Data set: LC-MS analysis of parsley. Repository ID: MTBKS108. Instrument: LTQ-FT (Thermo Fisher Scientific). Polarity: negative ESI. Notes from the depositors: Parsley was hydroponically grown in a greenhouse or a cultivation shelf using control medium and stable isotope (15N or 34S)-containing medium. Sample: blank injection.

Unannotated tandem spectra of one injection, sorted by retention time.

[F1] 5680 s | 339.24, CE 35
vs, > 60 %: [321.36]
s, 25–60 %: [271.32]
m, 5–25 %: [183.03, 184.06, 275.28, 285.21, 295.46, 311.28, 323.19, 339.11]
w, ≤ 5 %: [267.22, 280.83, 283.40, 294.84]

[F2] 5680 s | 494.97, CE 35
vs, > 60 %: [431.01]
m, 5–25 %: [476.28, 477.14]
w, ≤ 5 %: [431.62, 433.47, 434.39, 448.42, 451.50, 452.28, 456.32, 458.38, 459.31, 478.73, 494.99]

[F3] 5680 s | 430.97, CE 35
vs, > 60 %: [413.00]
m, 5–25 %: [169.02, 280.87, 324.21, 339.27, 340.29, 341.18, 342.24, 356.44, 358.31, 385.39, 387.46, 395.21, 414.90]

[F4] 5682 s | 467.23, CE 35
vs, > 60 %: [449.29]
s, 25–60 %: [450.32]
w, ≤ 5 %: [195.02, 403.54, 421.42, 423.37, 451.20, 452.43]

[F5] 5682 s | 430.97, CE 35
vs, > 60 %: [168.98, 412.79]
s, 25–60 %: [281.02, 339.32, 413.51]
m, 5–25 %: [215.06, 230.97, 305.09, 340.30, 341.33, 342.38, 347.32, 395.39, 411.07]

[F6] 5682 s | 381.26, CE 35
vs, > 60 %: [337.31, 363.36]
s, 25–60 %: [119.06, 313.51]
m, 5–25 %: [196.64, 215.00, 251.34, 267.20, 300.79, 309.26, 323.27, 335.44, 364.07, 373.21]

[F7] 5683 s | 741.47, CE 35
vs, > 60 %: [505.40]
m, 5–25 %: [277.09, 483.52, 557.41, 697.72, 722.84, 723.77]
w, ≤ 5 %: [279.35, 391.58, 403.43, 486.57, 493.70, 543.08, 725.95]

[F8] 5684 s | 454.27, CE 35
vs, > 60 %: [408.39]
m, 5–25 %: [407.58, 436.00]
w, ≤ 5 %: [410.33]

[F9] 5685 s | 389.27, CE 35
vs, > 60 %: [371.35]
m, 5–25 %: [372.44, 373.39]
w, ≤ 5 %: [343.24, 345.08, 374.44]

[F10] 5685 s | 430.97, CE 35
vs, > 60 %: [413.30]
s, 25–60 %: [169.01, 281.20, 412.36]
m, 5–25 %: [289.49, 292.13, 339.24, 341.96, 359.31, 363.32, 387.35, 403.22, 415.26, 430.64]

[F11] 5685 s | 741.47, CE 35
vs, > 60 %: [505.37]
m, 5–25 %: [277.27, 413.19, 483.50, 697.50, 705.34, 723.07, 733.59]
w, ≤ 5 %: [255.21, 280.53, 405.37, 659.49, 723.81, 726.72]

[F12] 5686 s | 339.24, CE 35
vs, > 60 %: [321.24]
m, 5–25 %: [183.03, 271.32, 277.26, 285.12, 322.31, 323.33]
w, ≤ 5 %: [184.12, 197.13, 231.06, 245.28, 268.21, 295.14, 339.33]

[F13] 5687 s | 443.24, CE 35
vs, > 60 %: [387.43]
s, 25–60 %: [293.00, 353.46, 370.84, 425.43]
m, 5–25 %: [179.19, 355.36, 381.43, 389.40, 396.97, 399.43, 407.33, 415.22, 424.64]

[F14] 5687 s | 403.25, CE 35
vs, > 60 %: [385.05]
s, 25–60 %: [339.35, 387.39]
m, 5–25 %: [340.48, 357.28, 359.29, 367.00, 376.15, 386.18]
w, ≤ 5 %: [149.08, 187.05, 290.45, 317.09, 318.25]

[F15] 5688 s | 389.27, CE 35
vs, > 60 %: [371.32]
m, 5–25 %: [372.37, 373.39]
w, ≤ 5 %: [343.25, 374.35]

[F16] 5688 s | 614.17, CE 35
vs, > 60 %: [549.85, 567.27, 569.97, 596.10]
s, 25–60 %: [311.58, 471.60, 517.43, 571.16, 596.78, 597.82]
m, 5–25 %: [387.88, 439.56, 507.37, 567.90]

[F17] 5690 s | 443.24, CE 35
vs, > 60 %: [387.44]
s, 25–60 %: [353.26, 388.54, 398.53, 425.17]
m, 5–25 %: [243.06, 253.38, 293.13, 337.39, 381.52, 389.52, 399.45, 407.25, 420.04]

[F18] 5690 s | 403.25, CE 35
vs, > 60 %: [384.99, 387.40]
m, 5–25 %: [149.15, 150.85, 309.53, 339.43, 341.60, 357.14, 358.53, 359.49, 385.63]
w, ≤ 5 %: [215.14, 231.24, 317.50]

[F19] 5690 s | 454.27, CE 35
vs, > 60 %: [408.37]
m, 5–25 %: [407.62, 435.99]
w, ≤ 5 %: [200.90, 436.93]

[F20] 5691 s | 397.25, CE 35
vs, > 60 %: [381.35, 381.99]
m, 5–25 %: [325.33, 343.34, 345.10, 353.33, 355.35, 357.14, 363.17, 363.99]
w, ≤ 5 %: [269.36, 313.24, 315.26, 383.22]

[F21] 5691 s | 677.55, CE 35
vs, > 60 %: [660.59]
s, 25–60 %: [606.50, 632.13, 661.25]
m, 5–25 %: [392.93, 449.32, 462.46, 504.73, 554.31, 592.89, 599.42, 613.39, 658.40, 663.12]

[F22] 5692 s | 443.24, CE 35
vs, > 60 %: [387.29]
s, 25–60 %: [353.38, 425.18]
m, 5–25 %: [197.34, 269.31, 277.32, 293.22, 337.35, 355.25, 388.44, 389.50, 397.25, 399.41, 407.06]

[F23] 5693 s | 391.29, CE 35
vs, > 60 %: [345.18]
s, 25–60 %: [373.35]
m, 5–25 %: [327.30, 337.34, 374.39, 375.39]
w, ≤ 5 %: [250.18, 297.48, 317.01, 323.19, 347.42, 371.49, 381.81]

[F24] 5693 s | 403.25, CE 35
vs, > 60 %: [385.24, 387.51]
s, 25–60 %: [339.28]
m, 5–25 %: [213.33, 233.12, 241.60, 331.68, 333.55, 349.13, 356.95, 359.89, 365.33, 375.35, 383.05]

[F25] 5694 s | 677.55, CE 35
vs, > 60 %: [331.07, 659.06]
s, 25–60 %: [301.24, 475.43, 631.16, 634.26, 655.04, 659.85, 677.18]
m, 5–25 %: [408.92, 593.21, 613.20, 614.31, 660.55]

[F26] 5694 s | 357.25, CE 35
vs, > 60 %: [339.32]
m, 5–25 %: [271.33, 341.18]
w, ≤ 5 %: [185.19, 198.92, 215.19, 229.18, 243.19, 257.15, 285.30, 297.22, 299.35, 313.39, 323.42]

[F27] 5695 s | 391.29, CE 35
vs, > 60 %: [345.36]
s, 25–60 %: [373.29]
m, 5–25 %: [327.42, 337.29, 374.17, 375.41]
w, ≤ 5 %: [300.86, 329.29, 355.25, 355.88, 357.41, 371.34, 372.20, 376.68]

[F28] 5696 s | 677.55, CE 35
vs, > 60 %: [631.08, 633.43, 641.53, 658.89, 659.64]
s, 25–60 %: [425.06, 605.18, 614.12, 661.17, 677.28]
m, 5–25 %: [441.07, 549.29, 654.71, 661.79]

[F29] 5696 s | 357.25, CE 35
vs, > 60 %: [339.27]
m, 5–25 %: [285.36, 323.31, 341.32]
w, ≤ 5 %: [199.18, 215.24, 229.14, 243.22, 263.33, 271.33, 299.24, 311.05, 313.15, 315.24]

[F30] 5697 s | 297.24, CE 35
vs, > 60 %: [253.29]
s, 25–60 %: [261.84, 279.22]
m, 5–25 %: [182.97, 197.11, 225.14, 237.25, 281.31]
w, ≤ 5 %: [211.24, 227.12, 232.99, 235.17, 251.08, 297.27]

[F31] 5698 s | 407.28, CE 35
vs, > 60 %: [389.36]
m, 5–25 %: [343.41]
w, ≤ 5 %: [329.45, 361.12]

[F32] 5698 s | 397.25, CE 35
vs, > 60 %: [343.31, 379.04]
s, 25–60 %: [325.28, 353.22, 379.92]
m, 5–25 %: [194.95, 228.34, 249.51, 255.30, 293.34, 300.19, 333.18, 335.52, 376.09]

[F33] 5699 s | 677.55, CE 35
vs, > 60 %: [609.23, 659.24, 660.18]
s, 25–60 %: [394.60, 568.32, 593.11, 605.44, 613.24, 631.21]
m, 5–25 %: [533.62, 608.21, 633.76, 638.98, 644.98]

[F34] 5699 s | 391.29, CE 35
vs, > 60 %: [345.23, 373.20]
m, 5–25 %: [327.42, 337.29, 347.39, 373.99]
w, ≤ 5 %: [187.01, 279.07, 323.06, 333.32, 353.38, 371.28, 374.89, 375.52]

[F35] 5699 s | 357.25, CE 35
vs, > 60 %: [339.23]
m, 5–25 %: [257.26, 269.29, 271.33, 297.26, 341.34]
w, ≤ 5 %: [187.16, 200.98, 243.10, 263.46, 285.15, 299.26, 315.29, 323.33]

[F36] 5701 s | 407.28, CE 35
vs, > 60 %: [389.39]
m, 5–25 %: [343.45]
w, ≤ 5 %: [329.36, 342.75, 361.18]

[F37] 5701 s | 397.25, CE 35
vs, > 60 %: [343.38, 378.99]
s, 25–60 %: [325.46, 353.22, 379.90]
m, 5–25 %: [251.29, 256.44, 329.35, 336.65, 350.78, 354.28, 359.61, 361.56, 362.25]

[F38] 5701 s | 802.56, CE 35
vs, > 60 %: [742.51]
m, 5–25 %: [279.28]
w, ≤ 5 %: [303.07, 369.63, 375.47, 685.48, 721.59, 743.15, 746.70, 756.49, 767.06, 784.33, 786.92, 802.43]

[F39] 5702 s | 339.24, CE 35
vs, > 60 %: [321.28]
m, 5–25 %: [182.98, 271.38, 285.14, 295.32, 323.18]
w, ≤ 5 %: [184.02, 197.13, 267.25, 277.27, 303.01, 311.41, 322.20, 339.11]

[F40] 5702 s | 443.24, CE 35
vs, > 60 %: [381.05]
s, 25–60 %: [271.18]
m, 5–25 %: [349.50, 353.28, 355.34, 388.69, 389.46, 390.32, 399.27, 409.35, 417.40, 427.02, 427.87]
w, ≤ 5 %: [399.99]

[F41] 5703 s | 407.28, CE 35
vs, > 60 %: [389.35]
m, 5–25 %: [343.31]
w, ≤ 5 %: [329.40, 361.11]

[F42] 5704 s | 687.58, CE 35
vs, > 60 %: [641.80]
m, 5–25 %: [669.44]
w, ≤ 5 %: [325.28, 353.36, 390.20, 433.00, 447.92, 559.34, 655.10, 672.39, 673.00, 677.99, 687.77]

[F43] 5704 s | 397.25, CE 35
vs, > 60 %: [343.34, 379.05]
m, 5–25 %: [249.56, 325.28, 351.24, 353.21, 377.32, 380.08]
w, ≤ 5 %: [183.01, 313.01, 339.64, 341.10, 358.95, 375.12]

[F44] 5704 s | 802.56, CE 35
vs, > 60 %: [742.55]
m, 5–25 %: [756.54, 766.43]
w, ≤ 5 %: [482.50, 548.43, 559.33, 574.43, 716.62, 784.17, 785.70, 787.40, 802.68]

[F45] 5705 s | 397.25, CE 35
vs, > 60 %: [381.88]
s, 25–60 %: [364.01, 381.18]
m, 5–25 %: [325.47, 330.71, 339.31, 343.35, 345.37, 353.27, 355.36]
w, ≤ 5 %: [327.28, 357.24, 362.93, 371.36]

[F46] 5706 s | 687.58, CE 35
vs, > 60 %: [641.77]
m, 5–25 %: [641.10, 669.31, 671.38]
w, ≤ 5 %: [339.49, 509.38, 560.30, 627.71, 649.25, 650.81, 651.80, 672.04, 672.71, 687.64]

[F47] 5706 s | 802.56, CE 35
vs, > 60 %: [742.52]
m, 5–25 %: [785.09]
w, ≤ 5 %: [457.55, 472.10, 719.96, 734.36, 748.08, 756.62, 766.70, 776.94, 783.98, 802.71]

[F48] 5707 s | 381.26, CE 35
vs, > 60 %: [363.19]
s, 25–60 %: [319.32, 337.10, 363.93]
m, 5–25 %: [221.25, 251.52, 255.05, 299.22, 303.39, 313.16, 338.27, 345.30, 349.33, 372.40]

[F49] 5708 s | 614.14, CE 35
vs, > 60 %: [567.88, 595.59]
s, 25–60 %: [466.45, 546.75, 569.70, 577.69, 582.22, 599.44, 614.32]
m, 5–25 %: [433.37, 526.73, 541.90, 553.81, 596.77]

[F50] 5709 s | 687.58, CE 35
vs, > 60 %: [641.68]
w, ≤ 5 %: [359.24, 444.16, 467.98, 546.51, 559.31, 587.93, 619.25, 625.62, 633.34, 650.90, 668.88, 669.61, 670.29]

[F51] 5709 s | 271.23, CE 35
vs, > 60 %: [225.08]
s, 25–60 %: [227.07, 253.20]
m, 5–25 %: [197.27, 211.26, 228.14, 235.36, 243.18]
w, ≤ 5 %: [158.27, 183.12, 209.38, 215.05, 244.91, 255.26]

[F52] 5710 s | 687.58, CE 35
vs, > 60 %: [642.76]
s, 25–60 %: [642.07]
m, 5–25 %: [581.07]
w, ≤ 5 %: [297.23, 581.95, 583.74, 615.94, 620.35, 652.57, 669.26, 670.14, 670.97, 672.43, 687.34]

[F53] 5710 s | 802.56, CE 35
vs, > 60 %: [742.85, 743.59]
m, 5–25 %: [526.43, 749.47, 785.14, 799.32]
w, ≤ 5 %: [279.44, 592.26, 745.23, 757.39, 766.95, 768.70, 785.84, 802.67]

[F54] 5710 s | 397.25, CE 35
vs, > 60 %: [382.06]
s, 25–60 %: [381.24]
m, 5–25 %: [281.51, 315.52, 343.30, 345.15, 353.49, 363.40, 364.03]
w, ≤ 5 %: [255.05, 327.28, 355.08, 371.54, 393.40]

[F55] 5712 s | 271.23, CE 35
vs, > 60 %: [225.04]
s, 25–60 %: [253.16]
m, 5–25 %: [211.09, 225.99, 227.23, 228.95, 256.08]
w, ≤ 5 %: [93.00, 185.03, 209.03, 235.23, 242.80, 251.37, 255.30]

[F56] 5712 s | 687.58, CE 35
vs, > 60 %: [642.78]
m, 5–25 %: [581.20]
w, ≤ 5 %: [410.95, 433.21, 518.26, 561.10, 614.03, 655.72, 658.01, 666.05, 669.74, 670.97, 672.05, 680.42]

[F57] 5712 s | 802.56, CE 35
vs, > 60 %: [742.62, 743.65]
m, 5–25 %: [553.15, 627.29, 670.85, 757.66, 785.45, 794.93]
w, ≤ 5 %: [509.33, 676.41, 719.48, 739.95, 774.62, 786.69]

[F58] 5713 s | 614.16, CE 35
vs, > 60 %: [577.60, 596.84]
s, 25–60 %: [518.63, 567.66, 570.25, 572.39, 581.89, 590.88, 595.20, 595.82, 614.43]
m, 5–25 %: [319.13, 530.31, 553.37]

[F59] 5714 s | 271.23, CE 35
vs, > 60 %: [225.08, 253.18]
s, 25–60 %: [226.55, 227.65]
m, 5–25 %: [113.31, 197.08, 209.25, 213.38, 255.02, 270.87]
w, ≤ 5 %: [86.92, 211.25, 240.05, 254.02]

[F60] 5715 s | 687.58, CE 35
vs, > 60 %: [642.82]
m, 5–25 %: [581.09, 642.09, 652.36, 670.22]
w, ≤ 5 %: [339.11, 435.04, 561.23, 589.48, 614.48, 625.00, 671.40, 678.82, 687.91]
